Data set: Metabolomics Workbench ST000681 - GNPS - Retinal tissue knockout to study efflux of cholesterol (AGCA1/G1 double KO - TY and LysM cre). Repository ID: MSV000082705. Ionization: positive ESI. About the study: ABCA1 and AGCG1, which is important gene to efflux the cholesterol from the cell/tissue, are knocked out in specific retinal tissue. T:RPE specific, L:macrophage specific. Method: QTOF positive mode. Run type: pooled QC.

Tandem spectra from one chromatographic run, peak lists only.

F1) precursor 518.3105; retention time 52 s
large, >25%	119.0859, 415.2123, 435.1604, 467.1821, 501.2866, 518.3118
small, <25%	133.0632, 135.0794, 159.0650, 165.0747, 281.1361, 297.1310, 381.3002, 394.0879, 418.2213, 430.2327, 447.2060, 447.2740, 450.1536, 467.2532

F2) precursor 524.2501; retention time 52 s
large, >25%	451.1651
small, <25%	331.1314, 377.0918, 387.1942, 395.1021, 415.2115, 433.1517, 501.2850, 507.2268, 518.3120, 524.2570

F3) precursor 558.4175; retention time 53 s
large, >25%	451.1640, 558.4194
small, <25%	331.1295, 377.0932, 387.1951, 395.1013, 433.1520, 507.2295, 524.2591, 541.3942

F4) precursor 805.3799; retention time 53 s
large, >25%	437.1927, 451.1631, 558.4185, 805.3687
small, <25%	391.1804, 395.1021, 524.2573, 541.3927

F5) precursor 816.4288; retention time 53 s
large, >25%	251.1286, 415.2125, 437.1935, 805.3754
small, <25%	119.0856, 133.0652, 385.1995, 391.1836, 402.2293, 432.2372, 451.1655, 558.4232, 816.4328

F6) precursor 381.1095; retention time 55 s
large, >25%	163.0748, 365.1360, 381.1073
small, <25%	343.1517

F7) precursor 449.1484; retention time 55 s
large, >25%	393.0855, 397.2011, 419.1837, 439.1979, 449.1481
small, <25%	133.0645, 260.9890, 261.1131, 263.1292, 305.1765, 337.0218, 365.1455, 381.1110, 414.2295

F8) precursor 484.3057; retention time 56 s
large, >25%	88.1129, 455.1636, 455.2539, 484.3040
small, <25%	393.0805, 397.1986, 419.1858, 439.2047, 449.1461

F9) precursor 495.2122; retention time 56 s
large, >25%	455.2531, 484.3061, 495.2144
small, <25%	393.0875, 397.2046, 419.1884, 435.1581, 437.1974, 439.2028, 449.1500, 455.1671

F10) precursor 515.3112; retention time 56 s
large, >25%	495.2173, 515.3116
small, <25%	59.0629, 435.1607, 455.1707, 455.2548, 484.3055

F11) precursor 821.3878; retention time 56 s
large, >25%	407.1821, 437.1926, 495.2115, 515.3114
small, <25%	453.1687, 455.1623, 455.2553, 479.2407, 484.3069, 821.3848

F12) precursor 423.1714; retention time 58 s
large, >25%	299.2597, 300.2623, 317.1154, 350.1000, 406.1619
small, <25%	254.2609, 257.1897, 264.2415, 282.2497, 293.0325, 294.0401, 299.2136, 317.2648, 317.2863, 349.0971

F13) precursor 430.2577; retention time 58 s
large, >25%	423.1571
small, <25%	88.1130, 133.0646, 279.1228, 300.2637, 317.1156, 350.1010, 406.1620, 413.2004, 430.2524

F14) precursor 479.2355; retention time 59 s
large, >25%	419.1808, 423.1583, 479.2401
small, <25%	279.1206, 406.1629, 413.1993, 430.2538, 430.3212, 435.2663, 438.1987, 462.2299

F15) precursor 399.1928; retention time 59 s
large, >25%	274.2750, 362.3259
small, <25%	119.0853, 163.0742, 256.2644, 300.2895, 343.1314, 399.1947

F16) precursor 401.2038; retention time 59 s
large, >25%	59.0626, 274.2745, 343.1296, 362.3293, 399.1976, 401.2084
small, <25%	88.1127, 89.1168, 119.0871, 133.0655, 134.0687, 187.1105, 188.1135, 256.2639, 287.0649, 300.2897, 399.2361, 399.2595, 399.3336

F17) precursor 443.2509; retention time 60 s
large, >25%	59.0629, 133.0639, 251.1277, 385.2019, 443.2531
small, <25%	119.0857, 147.1166, 235.1339, 274.2731, 343.1279, 362.3275, 367.1904, 399.1962, 399.2401, 401.2052, 402.2224, 426.3100

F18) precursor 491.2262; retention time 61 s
large, >25%	59.0625, 441.2309, 457.2570, 458.2578, 491.2295
small, <25%	161.1320, 162.1360, 198.9909, 251.1284, 355.2177, 385.2047, 423.2342, 423.2976, 440.2494, 443.2562, 443.3350, 457.1632, 458.3297, 458.3579

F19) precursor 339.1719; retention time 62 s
large, >25%	149.0232, 205.0845, 313.1438
small, <25%	283.1110, 318.3020, 321.2396, 339.1705

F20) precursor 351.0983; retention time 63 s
large, >25%	149.0237, 313.1437, 351.0997
small, <25%	119.0849, 133.0626, 159.1192, 205.0861, 227.0452, 283.1104, 313.2808, 318.2979, 321.2390, 322.2572, 333.2678, 339.1654, 339.2171

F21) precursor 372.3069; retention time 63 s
large, >25%	59.0627, 313.1443, 351.0976
small, <25%	60.0836, 119.0855, 133.0645, 149.0224, 159.1164, 187.1114, 205.0846, 227.0501, 277.0901, 283.1076, 318.2973, 321.2355, 337.1836, 339.1674, 372.3105

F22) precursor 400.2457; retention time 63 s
large, >25%	88.1134, 133.0651, 187.1125, 351.0984
small, <25%	119.0865, 157.1020, 159.1155, 169.1001, 205.0841, 233.1158, 313.1435, 318.2999, 321.2405, 337.1803, 372.2053, 372.2347, 372.3118, 383.1805, 400.2516

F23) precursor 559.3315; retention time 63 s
large, >25%	184.0735, 544.3557
small, <25%	59.0632, 187.1106, 233.1192, 313.1449, 351.1032, 365.2941, 372.2123, 372.3116, 400.2077, 400.2392, 400.2567, 400.3696, 457.2922, 501.3051, 559.3314

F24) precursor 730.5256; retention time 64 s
large, >25%	184.0733, 568.3401
small, <25%	274.2744, 544.3590

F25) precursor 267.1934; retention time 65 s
large, >25%	98.9845, 149.0232, 155.0464, 211.1091

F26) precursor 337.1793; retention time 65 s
large, >25%	59.0625, 335.1253
small, <25%	133.0631, 149.0218, 211.1080, 267.1718

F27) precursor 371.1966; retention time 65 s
large, >25%	59.0627, 335.1250
small, <25%	133.0644, 149.0259, 157.1030, 159.1151, 187.1124, 211.1088, 267.1696, 335.2393, 337.1303, 337.1733, 337.2181, 337.2608, 371.1955

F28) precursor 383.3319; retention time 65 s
large, >25%	335.1248, 337.2147, 383.3282
small, <25%	59.0625, 133.0638, 145.0997, 157.1022, 159.1162, 185.1265, 187.1098, 211.1091, 267.1749, 301.1411, 335.2119, 337.1362, 337.1801, 371.2005, 371.2668

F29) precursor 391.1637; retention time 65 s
large, >25%	149.0229, 301.1397, 335.1252, 383.3317
small, <25%	71.0863, 133.0669, 157.1033, 167.0341, 187.1094, 211.1118, 267.1751, 279.1597, 337.1748, 337.2115, 371.1908, 371.2272, 383.1736, 383.2177, 383.2808

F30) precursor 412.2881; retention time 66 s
large, >25%	149.0233, 301.1440, 335.1236, 383.3299, 391.1745
small, <25%	59.0512, 167.0321, 175.1346, 211.1033, 245.1140, 279.1574, 335.1896, 337.1795, 337.1958, 337.2156, 365.3239, 371.1898, 371.2106, 377.2457, 391.2496, 391.2842, 395.2693

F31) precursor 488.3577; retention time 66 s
large, >25%	156.1382, 440.3556, 456.2867, 471.3345, 488.3579
small, <25%	119.0867, 133.0855, 135.0813, 283.1685, 335.1226, 359.2118, 371.1907, 383.3249, 391.1537, 391.1796, 395.2587, 412.2995, 415.2100, 423.3327, 440.2782, 440.3124, 456.1701

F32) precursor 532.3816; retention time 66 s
large, >25%	456.2828, 471.3303, 488.3551, 515.3553, 532.3832
small, <25%	133.0855, 156.1373, 165.0919, 177.1136, 233.1893, 277.2178, 335.1276, 359.2070, 383.3258, 391.1852, 403.2249, 415.2073, 423.3289, 440.3292, 440.3613, 471.2802, 488.2948

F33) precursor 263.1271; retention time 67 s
large, >25%	133.0635, 263.1306
small, <25%	55.0564, 69.0353, 81.0703, 83.0529, 85.0271, 95.0477, 104.9997, 107.0963, 119.0819, 129.0564, 132.1394, 133.0267, 133.1016, 135.0849, 139.0373, 147.1135, 161.0697, 171.1056, 179.0502

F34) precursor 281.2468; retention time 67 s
large, >25%	149.0231, 150.0264, 151.0285
small, <25%	57.0715, 121.0270, 122.0339, 133.0645, 133.1006, 155.1463, 207.0898, 263.1261, 263.2449, 281.2470

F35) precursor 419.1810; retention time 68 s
large, >25%	299.2577, 313.1179, 419.1791
small, <25%	133.0667, 159.0801, 159.1161, 173.1313, 187.1097, 201.1254, 215.1422, 219.1367, 263.2417, 281.2464, 316.1711, 316.2875, 333.2759, 366.2650, 369.1602, 369.1944, 369.3076, 386.2072, 386.3188

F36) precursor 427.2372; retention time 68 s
large, >25%	419.1809
small, <25%	59.0629, 119.0856, 173.1336, 215.1433, 219.1371, 299.2593, 313.1217, 366.2589, 369.2037, 386.2107, 427.2372

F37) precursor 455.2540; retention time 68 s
large, >25%	59.0627, 419.1823, 455.2506
small, <25%	119.0845, 215.1399, 219.1439, 299.2581, 313.1178, 366.2626, 369.1758, 386.2028, 386.2379, 419.3120, 427.1568, 427.2351, 427.2675

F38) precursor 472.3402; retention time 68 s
large, >25%	419.1825, 455.1702, 455.2470, 472.3401
small, <25%	85.0314, 119.0849, 133.0637, 133.0974, 215.1426, 279.1170, 299.2538, 313.1163, 366.2685, 369.1731, 369.2099, 386.2003, 419.2528, 419.2979, 427.2369, 427.2679, 427.3200, 455.2994

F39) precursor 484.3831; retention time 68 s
large, >25%	419.1869, 455.2469, 472.3408, 484.3791
small, <25%	88.1122, 133.0855, 299.2573, 313.1216, 427.2328, 455.1691, 467.3584

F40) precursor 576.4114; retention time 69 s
large, >25%	385.2727, 526.2905, 576.4049
small, <25%	472.3395, 484.3792, 559.3791

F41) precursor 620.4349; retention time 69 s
large, >25%	385.2721, 526.2904, 531.2459, 576.4112, 590.3199, 620.4280
small, <25%	146.9805, 277.2117, 407.2538, 559.3812, 603.4034

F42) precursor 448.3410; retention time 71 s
large, >25%	448.3414
small, <25%	85.0296, 133.0651, 135.0815, 136.0842, 207.1007, 208.1052, 263.1276, 264.1295, 397.2010, 398.2031, 398.3259

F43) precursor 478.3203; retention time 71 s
large, >25%	448.3406, 478.3192
small, <25%	397.1995, 398.2039

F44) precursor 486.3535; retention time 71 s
large, >25%	448.3420, 478.3216
small, <25%	88.1130, 397.2022, 398.2041, 434.2625, 486.3576

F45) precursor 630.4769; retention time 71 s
large, >25%	448.3392, 478.3208, 630.4761
small, <25%	397.2060, 398.2054, 434.2606, 459.2828, 486.3497

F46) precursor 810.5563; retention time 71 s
large, >25%	448.3418, 478.3211, 630.4786, 810.5544
small, <25%	133.0843, 177.1124, 263.1282, 291.2310, 397.1994, 398.1993, 459.2793, 486.3553, 613.4453, 793.5332

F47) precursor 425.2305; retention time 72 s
large, >25%	133.0643, 249.1133, 400.2531
small, <25%	135.0795, 141.0888, 151.0773, 187.1118, 199.0709, 239.1532, 251.1926, 271.1536, 291.1553, 300.1607, 379.2999, 379.3168, 383.2769, 396.2546, 396.2828, 396.3358, 400.3106, 400.3694, 425.2318

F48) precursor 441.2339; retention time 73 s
large, >25%	400.2513, 435.1554
small, <25%	59.0623, 119.0863, 133.0669, 239.1497, 249.1114, 271.1577, 291.1577, 299.1657, 379.3008, 379.3210, 383.2770, 396.2617, 396.3350, 400.2057, 400.3100, 425.1501, 425.1941, 425.2339, 425.3423, 441.2322

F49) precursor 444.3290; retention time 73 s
large, >25%	427.3089, 435.1591
small, <25%	59.0633, 119.0844, 121.0640, 133.0845, 249.1124, 291.1527, 315.1789, 379.3020, 383.2856, 396.2545, 400.2468, 400.2658, 400.3078, 409.3049, 425.2283, 425.3349, 425.3493, 441.2433, 441.2901, 441.3388

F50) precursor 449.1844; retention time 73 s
large, >25%	243.0184, 315.1822, 400.2534, 427.3073, 435.1582, 444.3354, 449.1844
small, <25%	59.0641, 117.0090, 147.0224, 249.1095, 277.2136, 379.3047, 396.2442, 400.2956, 418.1590, 425.2735, 425.3438, 427.2275, 441.2267, 441.2613, 444.2256

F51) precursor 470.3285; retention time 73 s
large, >25%	449.3405
small, <25%	243.0200, 425.3457, 427.3024, 435.1557, 444.3342, 449.1828, 449.2893

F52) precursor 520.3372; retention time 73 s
large, >25%	184.0726, 449.3410, 520.3308
small, <25%	243.0206, 315.1950, 427.3123, 435.1537, 444.3297, 449.1744, 449.2095, 449.2957, 470.3140, 470.3378, 502.3368, 503.2369

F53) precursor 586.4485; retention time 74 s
large, >25%	184.0730, 568.3408
small, <25%	544.3429, 550.3289, 586.4476

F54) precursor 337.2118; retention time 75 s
large, >25%	59.0629
small, <25%	119.0857, 133.0647, 161.0990, 231.1026, 249.1091, 249.1650, 261.1631, 279.1739, 297.2399, 314.2116, 337.2132

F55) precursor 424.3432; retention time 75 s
large, >25%	371.1976, 399.2503, 424.3421
small, <25%	159.0216, 199.0723, 215.0823, 299.1617, 399.3300

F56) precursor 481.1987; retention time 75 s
large, >25%	371.1965, 399.2477, 424.3415, 481.1999
small, <25%	159.0196, 199.0724, 215.0788, 239.1513, 299.1613, 337.2006, 399.2001, 399.3163

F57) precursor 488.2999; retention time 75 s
large, >25%	119.0860, 371.1988, 399.2521, 415.2087, 424.3445, 471.2699, 481.1966
small, <25%	133.0630, 133.0839, 135.0795, 215.0808, 249.1123, 281.1351, 299.1595, 399.3099, 407.1509, 471.3594, 481.3387, 488.3022

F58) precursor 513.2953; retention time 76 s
large, >25%	184.0716, 371.1978, 471.2736, 491.3217, 513.2911
small, <25%	59.0629, 399.2423, 399.2573, 407.3528, 415.2140, 424.3394, 431.1696, 481.1831, 481.2085, 488.3067, 488.3534, 491.2572

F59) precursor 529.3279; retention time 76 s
large, >25%	59.0631, 371.1998, 424.3435, 481.1965, 491.3229, 513.2944, 529.3242
small, <25%	133.0934, 184.0744, 299.1590, 399.2569, 415.2166, 431.1724, 453.1589, 471.2697, 488.2972, 488.3539, 488.3792, 491.1764, 491.2489, 513.3782, 513.4221

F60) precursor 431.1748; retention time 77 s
large, >25%	149.0230, 431.1737
small, <25%	59.0642, 133.0663, 147.1170, 167.0322, 215.1397, 223.0500, 241.0678, 243.0187, 249.1106, 271.2008, 279.1161, 279.1555, 319.0505, 335.1796, 375.1142, 391.2830

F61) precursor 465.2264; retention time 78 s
large, >25%	133.0639, 249.1112, 431.1738
small, <25%	135.0822, 177.1281, 223.0549, 231.1006, 233.1154, 291.1587, 309.1691, 375.1117, 405.1692, 425.2341, 448.1679, 460.2697

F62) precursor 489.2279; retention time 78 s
large, >25%	59.0627, 249.1117, 405.1665, 431.1757, 465.2224, 489.2280
small, <25%	119.0859, 120.0887, 133.0637, 135.0800, 231.1028, 291.1579, 309.1664, 375.1102, 383.1828, 416.2133, 425.2279, 431.2858, 443.2832, 448.1719, 460.2805, 472.2777

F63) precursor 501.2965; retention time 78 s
large, >25%	59.0628, 327.2021, 431.1735, 465.2227, 489.2278, 498.3426, 498.3992, 501.2953
small, <25%	119.0854, 133.0887, 177.1138, 239.1501, 249.1120, 291.1581, 405.1723, 416.2093, 419.1779, 465.3618, 472.2845, 481.3715, 489.3130, 498.2762
